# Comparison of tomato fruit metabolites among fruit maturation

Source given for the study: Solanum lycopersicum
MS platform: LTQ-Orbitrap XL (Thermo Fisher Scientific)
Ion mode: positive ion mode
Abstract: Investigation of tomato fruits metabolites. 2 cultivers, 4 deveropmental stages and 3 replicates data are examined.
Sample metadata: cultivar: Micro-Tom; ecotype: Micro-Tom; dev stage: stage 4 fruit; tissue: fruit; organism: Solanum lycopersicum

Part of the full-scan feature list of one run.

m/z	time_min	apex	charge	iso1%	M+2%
436.254	12.64	5.3e4	-	-	-
198.857	12.64	4.3e4	-	-	-
601.174	12.64	4.2e4	-	-	-
193.122	12.64	4.2e4	-	-	-
367.196	12.64	3.8e4	-	-	-
211.133	12.67	2.4e5	1	13	-
391.196	12.67	1.9e5	1	17	-
373.113	12.67	7.5e4	-	-	-
390.139	12.67	7.4e4	2	47	-
197.081	12.67	6.9e4	-	-	-
445.134	12.67	6.8e4	-	-	-
355.102	12.67	4.9e4	-	-	-
536.197	12.72	7.9e4	1	24	-
195.088	12.77	2.6e5	-	-	-
492.207	12.77	9.9e4	1	21	-
315.107	12.77	7.7e4	-	-	-
243.052	12.77	5.2e4	-	-	-
285.097	12.80	2.0e5	1	19	-
447.150	12.80	1.6e5	1	16	-
469.131	12.80	1.3e5	1	20	-
219.155	12.80	9.4e4	-	-	-
484.200	12.80	8.8e4	1	24	-
115.039	12.80	8.3e4	1	15	-
442.192	12.80	7.4e4	-	-	-
474.586	12.80	7.1e4	3	74	-
259.081	12.80	6.8e4	-	-	-
251.038	12.80	4.3e4	-	-	-
198.860	12.80	4.1e4	-	-	-
1055.424	12.80	4.0e4	1	62	-
702.297	12.80	3.8e4	-	-	-
337.176	12.82	1.4e5	1	20	-
220.146	12.82	8.6e4	-	-	-
910.319	12.82	5.2e4	1	63	-
407.155	12.82	4.5e4	-	-	-
485.105	12.82	4.1e4	-	-	-
131.049	12.85	2.9e5	1	10	8
453.322	12.85	8.3e4	1	31	-
333.084	12.85	5.1e4	-	-	-
422.202	12.87	5.0e4	-	-	-
512.270	12.89	1.1e5	1	27	-
526.249	12.89	1.0e5	1	26	-
219.139	12.89	6.4e4	-	-	-
542.244	12.89	6.3e4	1	29	-
219.160	12.89	6.2e4	-	-	-
252.087	12.92	1.4e5	1	14	-
219.144	12.92	1.2e5	-	-	-
525.218	12.92	1.1e5	1	22	-
437.202	12.92	4.8e4	-	-	-
419.191	12.92	4.4e4	-	-	-
363.165	12.92	4.3e4	-	-	-
206.081	12.92	4.1e4	-	-	-
675.320	12.94	1.3e5	1	32	-
201.112	12.94	6.8e4	-	-	-
153.127	12.94	4.9e4	-	-	-
528.265	12.97	3.8e4	-	-	-
444.165	13.00	1.5e5	1	26	-
486.197	13.02	6.4e4	-	-	-
384.223	13.02	4.1e4	-	-	-
235.176	13.02	4.0e4	-	-	-
503.223	13.05	1.3e5	1	25	-
391.196	13.05	1.2e5	1	16	-
195.088	13.10	2.8e5	-	-	-
548.234	13.10	1.3e5	1	22	-
540.229	13.10	8.3e4	1	20	-
235.184	13.10	6.1e4	-	-	-
513.197	13.10	4.6e4	-	-	-
167.013	13.10	4.5e4	-	-	-
155.003	13.10	4.2e4	-	-	-
147.044	13.13	2.6e5	1	9	-
356.134	13.13	6.8e4	-	-	-
387.128	13.13	5.4e4	-	-	-
369.118	13.13	4.9e4	-	-	-
213.149	13.13	3.9e4	-	-	-
207.065	13.16	5.7e4	-	-	-
194.081	13.19	9.0e4	-	-	-
121.122	13.21	2.3e5	-	-	-
180.087	13.21	1.5e5	-	-	-
130.050	13.21	1.3e5	-	-	-
185.107	13.21	4.5e4	-	-	-
198.097	13.24	2.0e5	-	-	-
264.147	13.24	7.3e4	2	28	-
290.196	13.24	6.0e4	-	-	-
325.113	13.24	5.7e4	-	-	-
337.187	13.27	1.7e5	1	22	-
352.160	13.27	1.3e5	1	17	-
452.249	13.27	1.2e5	1	24	-
414.045	13.27	5.1e4	-	-	-
207.102	13.30	9.7e4	-	-	-
404.191	13.30	5.6e4	-	-	-
387.165	13.30	4.7e4	-	-	-
610.234	13.30	4.6e4	-	-	-
225.112	13.30	4.1e4	-	-	-
654.297	13.33	3.2e5	1	30	5
561.193	13.33	4.6e4	-	-	-
652.281	13.36	2.4e5	1	30	-
475.211	13.36	7.5e4	1	25	-
189.127	13.36	6.5e4	-	-	-
385.092	13.36	6.3e4	-	-	-
374.145	13.36	4.6e4	-	-	-
126.055	13.36	4.2e4	-	-	-
578.227	13.39	1.2e5	1	28	-
444.244	13.39	1.1e5	1	15	-
432.280	13.39	8.8e4	1	21	-
693.235	13.39	6.5e4	1	39	-
611.161	13.42	4.8e4	-	-	-
742.212	13.48	2.8e5	1	30	-
204.087	13.48	1.9e5	-	-	-
209.154	13.48	6.0e4	-	-	-
384.186	13.48	4.8e4	-	-	-
492.207	13.54	1.1e5	1	22	-
321.192	13.60	2.2e5	1	15	-
195.088	13.63	2.6e5	-	-	-
151.039	13.63	5.3e4	-	-	-
628.245	13.66	9.2e4	1	21	-
434.202	13.66	6.8e4	-	-	-
364.197	13.66	6.2e4	-	-	-
512.270	13.66	5.6e4	-	-	-
352.160	13.69	4.1e4	-	-	-
413.144	13.69	4.0e4	-	-	-
448.181	13.72	2.7e5	1	22	-
630.203	13.72	4.4e4	-	-	-
719.185	13.72	3.9e4	-	-	-
240.159	13.75	2.4e5	1	14	-
582.276	13.75	2.2e5	1	29	-
465.281	13.75	4.8e4	-	-	-
444.244	13.78	8.6e4	-	-	-
706.313	13.78	4.1e4	-	-	-
459.216	13.81	1.2e5	1	24	-
406.134	13.81	6.3e4	-	-	-
198.858	13.81	3.8e4	-	-	-
232.191	13.84	2.6e5	1	14	-
490.192	13.84	1.4e5	1	28	-
437.202	13.84	1.2e5	1	20	-
384.223	13.84	8.2e4	-	-	-
902.350	13.84	5.9e4	1	38	-
419.191	13.87	1.3e5	1	25	-
153.127	13.87	1.0e5	-	-	-
273.076	13.87	9.3e4	1	18	-
435.128	13.87	6.1e4	-	-	-
614.208	13.90	2.4e5	1	26	-
476.191	13.90	1.1e5	1	28	-
638.244	13.90	1.0e5	1	30	-
475.211	13.90	5.4e4	-	-	-
654.297	13.90	5.4e4	-	-	-
517.600	13.93	5.9e4	3	102	-
546.254	13.96	3.8e4	-	-	-
1020.319	13.99	3.3e5	1	48	14
841.240	13.99	1.6e5	1	42	12
1003.293	13.99	1.5e5	1	53	14
679.187	13.99	1.1e5	1	38	-
387.129	14.02	7.7e4	-	-	-
512.270	14.02	5.6e4	1	22	-
272.270	14.02	5.5e4	-	-	-
207.065	14.02	5.4e4	-	-	-
195.088	14.11	2.9e5	-	-	-
474.176	14.11	1.4e5	1	29	-
635.255	14.11	5.3e4	1	22	-
742.213	14.11	5.2e4	-	-	-
410.090	14.11	4.8e4	-	-	-
410.202	14.11	3.8e4	-	-	-
189.127	14.14	5.4e4	-	-	-
406.243	14.14	4.5e4	-	-	-
132.004	14.14	4.5e4	-	-	-
378.212	14.14	4.4e4	-	-	-
181.122	14.14	4.3e4	-	-	-
198.858	14.14	4.0e4	-	-	-
353.166	14.17	5.1e4	2	45	-
351.203	14.20	4.5e4	-	-	-
700.281	14.26	6.4e4	-	-	-
235.185	14.26	4.5e4	-	-	-
153.127	14.28	1.0e5	-	-	-
540.229	14.28	7.7e4	1	31	-
350.217	14.28	6.1e4	-	-	-
318.191	14.28	5.7e4	-	-	-
315.180	14.28	5.1e4	-	-	-
365.877	14.28	3.7e4	-	-	-
135.117	14.31	1.2e5	-	-	-
333.191	14.31	7.9e4	-	-	-
249.060	14.31	7.5e4	-	-	-
473.202	14.31	6.9e4	1	18	-
231.050	14.31	6.1e4	-	-	-
418.243	14.31	4.9e4	-	-	-
387.201	14.31	4.7e4	-	-	-
225.149	14.31	4.5e4	-	-	-
195.088	14.34	2.6e5	-	-	-
615.241	14.34	7.6e4	1	34	-
597.181	14.34	5.7e4	-	-	-
177.055	14.34	4.2e4	-	-	-
225.112	14.37	1.4e5	-	-	-
445.134	14.37	1.2e5	1	21	-
366.212	14.37	1.1e5	1	16	-
187.133	14.37	7.1e4	-	-	-
207.102	14.37	6.6e4	-	-	-
369.118	14.37	5.7e4	-	-	-
586.270	14.37	4.2e4	-	-	-
1146.754	14.37	4.1e4	1	71	-
349.186	14.37	4.0e4	-	-	-
137.096	14.37	3.8e4	-	-	-
405.175	14.37	3.8e4	-	-	-
243.123	14.40	2.8e5	1	15	-
230.102	14.40	1.5e5	-	-	-
394.243	14.40	6.7e4	-	-	-
556.204	14.40	5.0e4	-	-	-
542.281	14.40	3.9e4	-	-	-
444.244	14.43	1.1e5	1	22	-
582.276	14.43	1.1e5	1	30	-
858.266	14.43	8.2e4	1	37	-
778.276	14.43	6.2e4	1	42	-
212.092	14.43	5.7e4	-	-	-
599.197	14.43	5.2e4	-	-	-
384.223	14.46	1.5e5	1	12	-
205.143	14.46	6.4e4	-	-	-
254.102	14.49	8.3e4	-	-	-
605.238	14.49	7.8e4	1	30	-
339.071	14.52	4.6e4	-	-	-
682.255	14.52	4.1e4	-	-	-
505.134	14.55	6.6e4	1	33	-
487.123	14.55	6.3e4	-	-	-
684.214	14.55	4.3e4	-	-	-
476.306	14.58	8.8e4	1	15	-
841.240	14.61	2.4e5	-	-	-
1003.293	14.61	1.1e5	1	58	13
430.255	14.61	9.7e4	1	18	-
702.297	14.61	8.0e4	1	39	-
247.133	14.61	4.7e4	-	-	-
589.249	14.61	4.2e4	-	-	-
679.187	14.64	1.7e5	1	35	-
473.202	14.64	8.5e4	1	25	-
629.257	14.64	8.2e4	1	26	-
490.228	14.64	6.9e4	1	24	-
167.107	14.64	6.1e4	-	-	-
644.218	14.67	3.1e5	1	28	-
364.197	14.67	1.5e5	1	20	-
465.139	14.67	8.5e4	1	24	-
185.117	14.67	6.1e4	-	-	-
643.272	14.67	5.1e4	-	-	-
742.212	14.70	2.0e5	1	32	-
473.213	14.73	5.6e4	-	-	-
302.232	14.73	5.1e4	-	-	-
685.270	14.73	5.0e4	-	-	-
479.202	14.73	4.3e4	-	-	-
635.248	14.73	3.8e4	-	-	-
198.097	14.76	1.3e5	-	-	-
376.233	14.76	4.4e4	-	-	-
204.105	14.79	1.1e5	-	-	-
700.281	14.79	5.2e4	1	34	-
474.233	14.82	4.3e4	-	-	-
492.244	14.85	7.2e4	-	-	-
626.229	14.85	4.1e4	-	-	-
354.176	14.88	1.1e5	1	16	-
858.266	14.88	7.3e4	1	43	-
842.243	14.91	1.0e5	1	24	-
305.105	14.91	5.2e4	-	-	-
556.239	14.91	4.2e4	-	-	-
679.187	14.94	2.9e5	1	33	7
728.297	14.94	9.9e4	1	33	-
482.259	14.94	8.8e4	1	27	-
304.121	14.94	5.4e4	-	-	-
286.111	14.94	4.6e4	-	-	-
447.222	14.97	7.2e4	-	-	-
540.016	14.97	5.6e4	-	-	-
539.766	14.97	5.3e4	2	77	-
465.233	14.97	4.6e4	-	-	-
195.088	15.00	2.6e5	-	-	-
462.176	15.06	1.5e5	1	22	-
238.071	15.06	7.4e4	-	-	-
657.252	15.06	6.1e4	1	37	-
394.207	15.06	4.1e4	-	-	-
282.112	15.09	7.2e4	-	-	-
642.149	15.09	4.6e4	-	-	-
294.134	15.09	4.1e4	-	-	-
598.271	15.12	3.5e5	1	25	-
465.281	15.12	8.0e4	1	20	-
700.281	15.12	7.1e4	1	28	-
276.126	15.12	6.3e4	-	-	-
446.238	15.15	4.0e4	-	-	-
527.233	15.15	3.9e4	-	-	-
207.138	15.21	1.1e5	-	-	-
401.217	15.21	6.3e4	-	-	-
518.260	15.21	5.8e4	-	-	-
527.121	15.21	5.6e4	-	-	-
437.180	15.21	5.4e4	-	-	-
773.214	15.21	5.0e4	1	54	-
225.149	15.24	2.5e5	1	12	-
455.191	15.24	2.1e5	1	21	-
495.183	15.24	4.4e4	-	-	-
448.181	15.24	4.1e4	-	-	-
825.245	15.27	8.0e4	1	41	-
905.256	15.27	5.3e4	1	36	-
414.233	15.30	1.3e5	1	16	-
361.149	15.33	3.3e5	1	19	-
199.096	15.33	1.6e5	1	10	-
181.086	15.33	6.1e4	-	-	-
595.166	15.33	6.0e4	-	-	-
214.180	15.35	3.6e5	1	19	-
459.216	15.35	8.5e4	-	-	-
304.248	15.35	4.8e4	-	-	-
163.075	15.35	4.3e4	-	-	-
484.200	15.38	4.1e4	-	-	-
212.164	15.40	1.2e5	-	-	-
303.090	15.40	8.0e4	-	-	-
130.065	15.43	6.3e4	-	-	-
336.155	15.43	5.4e4	-	-	-
764.291	15.43	5.0e4	-	-	-
438.216	15.43	4.2e4	-	-	-
524.072	15.43	4.1e4	-	-	-
292.095	15.43	4.1e4	-	-	-
308.124	15.45	2.4e5	1	14	-
581.188	15.45	1.1e5	1	33	-
313.079	15.45	5.2e4	-	-	-
355.068	15.45	4.6e4	-	-	-
198.858	15.45	4.4e4	-	-	-
295.092	15.45	4.3e4	-	-	-
361.061	15.45	4.3e4	-	-	-
185.539	15.45	4.2e4	-	-	-
193.525	15.45	4.2e4	-	-	-
245.092	15.48	2.0e5	1	15	-
188.071	15.48	5.8e4	-	-	-
899.371	15.48	4.4e4	1	57	-
608.234	15.48	4.1e4	-	-	-
303.050	15.50	1.3e5	-	-	-
291.104	15.50	7.8e4	-	-	-
368.228	15.53	6.6e4	-	-	-
630.277	15.53	6.4e4	1	36	-
435.128	15.53	5.8e4	-	-	-
235.174	15.53	3.9e4	-	-	-
291.182	15.56	4.2e4	-	-	-
505.155	15.58	9.5e4	1	21	-
163.133	15.58	8.6e4	-	-	-
207.138	15.58	8.3e4	-	-	-
760.302	15.58	7.5e4	1	36	-
487.144	15.58	7.0e4	-	-	-
516.229	15.58	3.9e4	-	-	-
455.191	15.61	9.9e4	1	16	-
518.259	15.61	4.1e4	-	-	-
327.389	15.61	4.0e4	-	-	-
615.192	15.64	5.3e4	-	-	-
638.265	15.64	4.5e4	-	-	-
286.111	15.64	4.3e4	-	-	-
500.249	15.64	4.0e4	-	-	-
414.233	15.67	1.3e5	1	23	-
320.186	15.67	1.2e5	1	19	-
520.333	15.67	7.2e4	-	-	-
338.196	15.67	6.7e4	-	-	-
198.860	15.67	3.9e4	-	-	-
121.101	15.70	4.8e4	-	-	-
364.197	15.73	3.0e5	1	16	-
642.149	15.73	2.2e5	1	30	-
598.271	15.73	2.1e5	1	28	-
347.170	15.73	1.8e5	1	16	-
185.117	15.73	1.5e5	-	-	-
167.107	15.73	1.2e5	-	-	-
329.159	15.73	9.5e4	1	15	-
652.281	15.73	6.0e4	-	-	-
634.228	15.73	5.5e4	-	-	-
247.190	15.73	4.3e4	-	-	-
392.228	15.73	3.9e4	-	-	-
371.206	15.76	2.0e5	1	18	-
612.250	15.76	8.6e4	1	22	-
209.154	15.76	6.4e4	-	-	-
195.088	15.79	2.6e5	-	-	-
399.140	15.79	1.4e5	1	17	-
122.027	15.82	1.3e5	-	-	-
153.018	15.85	7.5e4	-	-	-
461.231	15.85	4.6e4	-	-	-
464.249	15.87	4.7e4	-	-	-
642.277	15.93	5.5e4	-	-	-
495.233	15.93	4.2e4	-	-	-
540.244	15.96	1.5e5	1	35	-
245.138	15.96	9.0e4	-	-	-
424.218	15.96	7.7e4	1	22	-
237.112	15.96	6.7e4	-	-	-
452.249	15.96	4.7e4	-	-	-
236.092	15.96	4.0e4	-	-	-
261.171	16.00	2.7e5	1	15	-
219.102	16.00	1.1e5	-	-	-
523.217	16.00	7.3e4	-	-	-
440.097	16.00	4.7e4	2	30	-
661.176	16.03	1.4e5	1	37	-
492.186	16.03	9.8e4	-	-	-
596.291	16.03	6.8e4	1	27	-
894.151	16.03	6.7e4	1	70	20
163.039	16.03	5.7e4	-	-	-
312.123	16.03	5.6e4	-	-	-
319.139	16.06	9.7e4	-	-	-
623.315	16.06	5.7e4	2	59	-
584.234	16.09	1.7e5	1	26	-
231.050	16.09	6.0e4	-	-	-
380.191	16.09	4.3e4	-	-	-
348.274	16.09	4.3e4	-	-	-
430.243	16.09	4.0e4	-	-	-
195.088	16.12	2.5e5	-	-	-
413.217	16.12	6.5e4	-	-	-
198.861	16.12	3.8e4	-	-	-
360.108	16.15	6.0e4	-	-	-
240.159	16.21	4.1e4	-	-	-
195.088	16.24	2.5e5	-	-	-
550.176	16.28	2.2e5	1	22	-
414.233	16.28	2.1e5	1	19	-
219.050	16.28	3.8e4	-	-	-
